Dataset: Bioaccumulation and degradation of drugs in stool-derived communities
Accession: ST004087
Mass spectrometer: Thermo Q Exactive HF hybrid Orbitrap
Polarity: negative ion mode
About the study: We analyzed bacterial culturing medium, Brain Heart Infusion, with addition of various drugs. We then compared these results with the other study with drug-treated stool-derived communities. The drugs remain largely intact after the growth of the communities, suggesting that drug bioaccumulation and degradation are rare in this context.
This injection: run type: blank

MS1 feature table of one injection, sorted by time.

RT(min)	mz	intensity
0.83	202.9977	9.3e4
0.83	187.1083	5.4e4
0.84	171.0465	2.2e5
0.84	133.0108	1.6e5
0.84	524.9256	1.1e5
0.84	234.9465	8.2e4
0.84	103.9194	5.8e4
0.84	185.0064	4.7e4
0.84	121.0399	4.5e4
0.84	238.9949	4.0e4
0.84	190.9932	3.8e4
0.85	244.9753	2.2e5
0.85	75.0078	1.9e5
0.85	114.0188	9.6e4
0.85	216.0557	5.6e4
0.85	262.9496	5.4e4
0.85	109.0100	4.8e4
0.85	263.0143	4.7e4
0.85	185.8652	4.0e4
0.85	259.1188	4.0e4
0.86	73.0286	2.3e5
0.86	134.0134	1.5e5
0.86	312.9651	1.0e5
0.86	88.0079	9.8e4
0.86	153.0149	7.1e4
0.86	205.0331	5.4e4
0.86	158.0115	5.2e4
0.86	199.9415	3.8e4
0.86	160.9349	2.1e5
0.86	179.0143	1.9e5
0.86	238.9120	1.3e5
0.86	107.0120	1.1e5
0.86	384.8450	4.6e4
0.86	207.0507	3.3e4
0.86	298.9180	3.2e4
0.87	178.0178	1.5e5
0.87	151.0191	7.4e4
0.87	95.0242	6.8e4
0.87	131.0127	4.8e4
0.87	150.0257	4.4e4
0.87	184.9926	4.2e4
0.88	133.0114	2.1e5
0.88	134.0134	1.3e5
0.88	151.0222	1.1e5
0.88	132.0150	1.0e5
0.88	61.0093	9.1e4
0.88	106.0157	7.9e4
0.88	150.0227	6.2e4
0.88	161.0256	6.0e4
0.88	195.0265	3.6e4
0.88	218.0133	3.4e4
0.88	247.0197	3.2e4
0.89	272.9706	1.4e5
0.89	203.0209	7.2e4
0.89	252.9806	6.7e4
0.89	152.0184	5.6e4
0.89	198.9539	4.6e4
0.89	307.8562	4.3e4
0.89	326.8302	3.6e4
0.89	145.0075	3.5e4
0.89	83.0493	3.4e4
0.89	237.9158	3.3e4
0.89	375.0273	3.3e4
0.89	275.9061	2.9e4
0.89	138.9868	2.1e5
0.89	164.9834	4.9e4
0.89	262.9416	4.3e4
0.89	241.0327	4.3e4
0.89	106.0402	4.1e4
0.89	241.9105	3.1e4
0.89	305.0047	3.0e4
0.90	285.0000	2.9e4
0.90	173.9256	2.1e5
0.90	159.9385	5.6e4
0.90	166.9790	5.3e4
0.90	228.8834	4.6e4
0.90	146.9705	4.0e4
0.90	151.0393	3.6e4
0.90	329.0240	2.2e4
0.91	137.9905	5.4e4
0.91	174.9637	5.4e4
0.91	393.0190	3.6e4
0.91	245.0041	3.5e4
0.91	108.0446	3.4e4
0.91	61.9964	3.2e4
0.91	187.9283	3.2e4
0.91	123.0192	2.5e4
0.92	190.8807	6.7e4
0.92	212.9847	4.8e4
0.92	145.0136	4.6e4
0.92	124.9542	3.3e4
0.92	293.0061	2.9e4
0.92	114.0552	4.3e4
0.92	243.0063	3.7e4
0.92	437.0236	3.2e4
0.92	338.8593	3.2e4
0.92	435.0279	2.7e4
0.93	185.0451	6.8e4
0.93	408.8233	4.0e4
0.93	90.9327	4.0e4
0.93	294.8306	3.8e4
0.93	387.8423	3.8e4
0.93	165.9827	2.9e4
0.93	192.9926	2.6e4
0.93	265.8502	3.7e4
0.93	185.0024	2.5e4
0.94	134.0135	7.5e4
0.94	298.8791	3.6e4
0.94	345.0378	3.7e4
0.94	433.0489	2.7e4
0.94	105.0185	2.6e4
0.95	269.0422	3.1e4
0.95	231.0508	3.0e4
0.95	221.9027	7.5e4
0.95	112.9911	5.3e4
0.95	126.9043	4.7e4
0.95	305.0051	4.2e4
0.95	388.8414	4.1e4
0.95	385.0122	2.6e4
0.96	68.0132	5.1e4
0.96	166.0504	5.0e4
0.96	150.0012	4.0e4
0.96	249.0190	3.8e4
0.96	265.0306	3.3e4
0.96	126.0189	2.3e4
0.96	449.0432	2.8e4
0.96	246.9553	3.2e4
0.97	254.9899	4.0e4
0.97	151.0394	3.0e4
0.97	433.0123	2.6e4
0.97	145.9301	2.6e4
0.98	229.0097	5.2e4
0.98	229.1556	5.1e4
0.98	317.0430	4.9e4
0.98	144.0377	4.5e4
0.98	343.0212	4.4e4
0.98	401.0060	4.1e4
0.98	225.0156	4.0e4
0.98	77.0035	4.0e4
0.98	115.0199	3.7e4
0.98	389.0059	3.2e4
0.98	297.0174	3.1e4
0.98	469.0304	2.8e4
0.98	147.0056	2.6e4
0.98	288.9652	5.5e4
0.98	307.0199	4.6e4
0.98	203.0922	3.2e4
0.98	435.0278	3.1e4
0.99	91.0187	8.5e4
0.99	185.0064	6.8e4
0.99	206.9883	4.8e4
0.99	121.0099	3.6e4
0.99	171.1021	3.0e4
0.99	289.0288	2.9e4
0.99	192.0227	2.7e4
0.99	427.0407	2.5e4
0.99	206.9149	1.3e5
0.99	99.0079	1.1e5
0.99	188.9487	7.4e4
0.99	208.9120	4.3e4
0.99	293.0248	3.3e4
0.99	124.9542	3.2e4
0.99	465.0186	2.5e4
1.00	216.9439	2.4e5
1.00	99.0443	1.7e5
1.00	172.9537	4.4e4
1.00	211.0222	4.1e4
1.00	447.1347	3.8e4
1.00	233.9352	3.5e4
1.01	279.0082	5.1e4
1.01	275.9060	3.8e4
1.01	265.0307	3.7e4
1.01	108.0446	3.2e4
1.01	284.9316	4.4e4
1.01	257.9473	3.7e4
1.01	242.9074	2.8e4
1.02	128.0085	5.2e4
1.02	245.1030	3.9e4
1.02	375.0280	3.6e4
1.02	417.0184	3.4e4
1.02	252.9941	4.1e4
1.02	123.0078	3.7e4
1.02	231.0060	3.5e4
1.02	299.0325	3.4e4
1.02	164.9963	3.2e4
1.02	219.8452	3.2e4
1.02	200.0925	3.2e4
1.02	312.1722	2.7e4
1.03	158.8461	5.2e4
1.03	377.0239	2.8e4
1.03	142.9283	2.7e4
1.03	140.9961	2.7e4
1.03	94.0290	2.3e4
1.03	235.9192	2.2e4
1.03	269.0224	4.8e4
1.03	247.0823	4.0e4
1.03	200.9496	3.7e4
1.03	609.5580	3.6e4
1.03	347.0160	3.3e4
1.03	294.8306	3.0e4
1.03	69.0052	2.9e4
1.03	163.0207	2.8e4
1.03	359.0334	2.7e4
1.03	188.9414	2.7e4
1.03	227.0559	4.5e4
1.03	212.9157	2.9e4
1.04	200.0336	2.7e4
1.04	433.0485	3.9e4
1.04	349.0495	3.6e4
1.04	120.9899	3.1e4
1.04	169.0865	3.0e4
1.04	144.0408	2.8e4
1.04	144.9587	2.6e4
1.04	301.0295	2.6e4
1.04	68.9843	2.4e4
1.05	142.9782	4.9e4
1.05	399.0270	4.0e4
1.05	105.0185	3.2e4
1.05	126.0189	3.1e4
1.05	161.0025	3.0e4
1.05	407.0343	3.0e4
1.05	217.1079	2.8e4
1.05	169.0502	9.4e4
1.05	90.9867	8.4e4
1.05	262.0022	6.9e4
1.05	225.0154	4.9e4
1.05	250.9948	3.2e4
1.05	215.0509	3.1e4
1.05	151.0395	2.8e4
1.05	215.0924	2.7e4
1.06	225.0879	4.8e4
1.06	110.0239	3.7e4
1.06	189.0764	3.4e4
1.06	431.0524	3.0e4
1.06	61.9785	2.9e4
1.07	190.8789	5.1e4
1.07	185.0025	3.6e4
1.07	196.0224	3.2e4
1.07	325.0303	3.1e4
1.07	385.0123	3.0e4
1.07	353.0051	2.9e4
1.07	157.0110	4.3e4
1.07	159.0294	3.3e4
1.07	245.0666	3.2e4
1.08	377.0440	3.1e4
1.08	229.0718	3.1e4
1.08	295.0410	2.5e4
1.08	315.0088	4.0e4
1.08	248.9988	3.4e4
1.08	363.0088	3.2e4
1.08	326.8301	3.0e4
1.09	203.0134	3.4e4
1.09	425.0252	2.9e4
1.09	329.0432	2.9e4
1.09	333.0378	2.2e4
1.09	124.9542	4.0e4
1.09	218.9883	3.6e4
1.09	212.9157	3.5e4
1.09	375.0278	3.3e4
1.09	164.0159	3.2e4
1.09	166.9956	2.8e4
1.09	467.0344	2.6e4
1.09	240.9251	2.6e4
1.09	235.9085	2.5e4
1.10	213.0390	7.3e4
1.10	112.9904	6.6e4
1.10	408.8233	3.8e4
1.10	388.8415	3.6e4
1.10	109.0287	3.1e4
1.10	140.9962	2.7e4
1.10	113.0065	1.9e5
1.10	196.0224	3.6e4
1.10	393.0189	3.5e4
1.10	327.8591	2.9e4
1.10	156.0297	2.8e4
1.10	61.9964	2.7e4
1.11	283.0012	4.6e4
1.11	349.0299	3.4e4
1.11	182.0065	3.4e4
1.11	82.0402	2.4e4
1.11	92.0245	4.1e4
1.11	215.0923	3.2e4
1.11	159.9385	2.8e4
1.11	417.0180	2.6e4
1.12	281.0051	4.5e4
1.12	401.0250	4.1e4
1.12	243.0063	3.6e4
1.12	399.0268	3.6e4
1.12	168.9913	3.5e4
1.12	261.0179	3.4e4
1.12	187.0383	3.2e4
1.12	265.9889	3.1e4
1.12	278.1877	3.0e4
1.12	94.0290	2.9e4
1.12	163.0206	2.6e4
1.12	169.0865	2.5e4
1.13	259.8163	8.3e4
1.13	149.9938	6.9e4
1.13	345.0176	3.7e4
1.13	395.0149	3.3e4
1.13	206.9884	3.3e4
1.13	289.0286	3.2e4
1.13	336.9930	3.1e4
1.13	145.9302	2.9e4
1.13	399.0463	2.8e4
1.14	171.0295	1.3e5
1.14	276.0178	9.3e4
1.14	127.0030	8.6e4
1.14	231.0068	4.9e4
1.14	301.0482	4.3e4
1.14	447.0277	3.8e4
1.14	272.8829	3.6e4
1.14	377.0438	3.5e4
1.14	117.9183	3.5e4
1.14	247.0200	3.5e4
1.14	461.0436	3.4e4
1.14	293.0062	3.4e4
1.14	265.8506	3.3e4
1.14	339.0269	3.0e4
1.14	457.0315	2.2e4
1.14	295.0412	2.1e4
1.14	128.0092	5.6e4
1.14	148.9182	4.1e4
1.14	384.8457	3.8e4
1.14	431.0339	3.4e4
1.14	296.9986	3.4e4
1.14	326.8300	3.2e4
1.14	359.0338	3.2e4
1.14	387.8424	3.1e4
1.14	333.0004	3.0e4
1.14	187.0021	2.9e4
1.14	61.0093	2.8e4
1.14	121.0099	2.8e4
1.14	134.8939	2.5e4
1.15	252.9941	3.2e4
1.15	161.0024	3.1e4
1.15	465.0184	2.9e4
1.15	185.0065	2.8e4
1.15	329.0055	2.8e4
1.15	319.0208	3.9e4
1.15	119.0243	3.6e4
1.15	255.0073	3.2e4
1.15	192.9925	3.1e4
1.15	449.0435	3.0e4
1.15	139.0006	2.9e4
1.15	397.0135	2.6e4
1.15	144.0409	2.6e4
1.16	357.0183	3.4e4
1.16	91.0293	3.2e4
1.16	298.9958	3.2e4
1.16	320.9988	3.1e4
1.16	275.0144	3.1e4
1.16	239.9030	6.6e4
1.16	389.0057	3.5e4
1.16	113.0075	1.7e5
1.16	164.0347	3.1e4
1.16	292.2035	2.8e4
1.17	112.9637	1.6e5
1.17	158.9381	4.5e4
1.17	297.0172	3.9e4
1.17	227.8683	3.1e4
1.17	419.0158	3.1e4
1.17	120.0560	2.6e4
1.17	217.0292	2.2e4
1.17	429.0369	4.7e4
1.17	190.8813	3.9e4
1.17	199.0019	3.7e4
1.17	200.0335	3.6e4
1.17	203.0134	3.2e4
1.18	194.8963	4.2e4
1.18	183.0070	3.2e4
1.18	391.0227	2.8e4
1.18	359.0163	2.6e4
1.18	202.9282	1.7e5
1.18	243.9316	5.2e4
1.18	393.0187	3.8e4
1.18	164.0159	3.1e4
1.18	409.0307	2.8e4
1.18	80.9740	2.2e4
1.19	96.9592	1.1e5
1.19	185.9257	7.7e4
1.19	581.5267	4.5e4
1.19	124.9542	4.2e4
1.19	469.0303	3.2e4
1.19	219.9184	3.1e4
1.19	202.9977	3.0e4
1.19	294.8307	2.9e4
1.19	150.0012	2.8e4
1.19	248.0155	2.7e4
1.19	175.0607	1.7e5
1.19	192.8992	1.3e5
1.19	285.9087	7.4e4
1.19	244.9855	4.9e4
1.19	270.9161	4.1e4
1.19	127.0505	4.0e4
1.19	241.9106	3.3e4
1.19	433.0485	3.0e4
1.19	140.9962	2.7e4
1.19	441.0200	2.2e4
1.20	128.0092	8.6e4
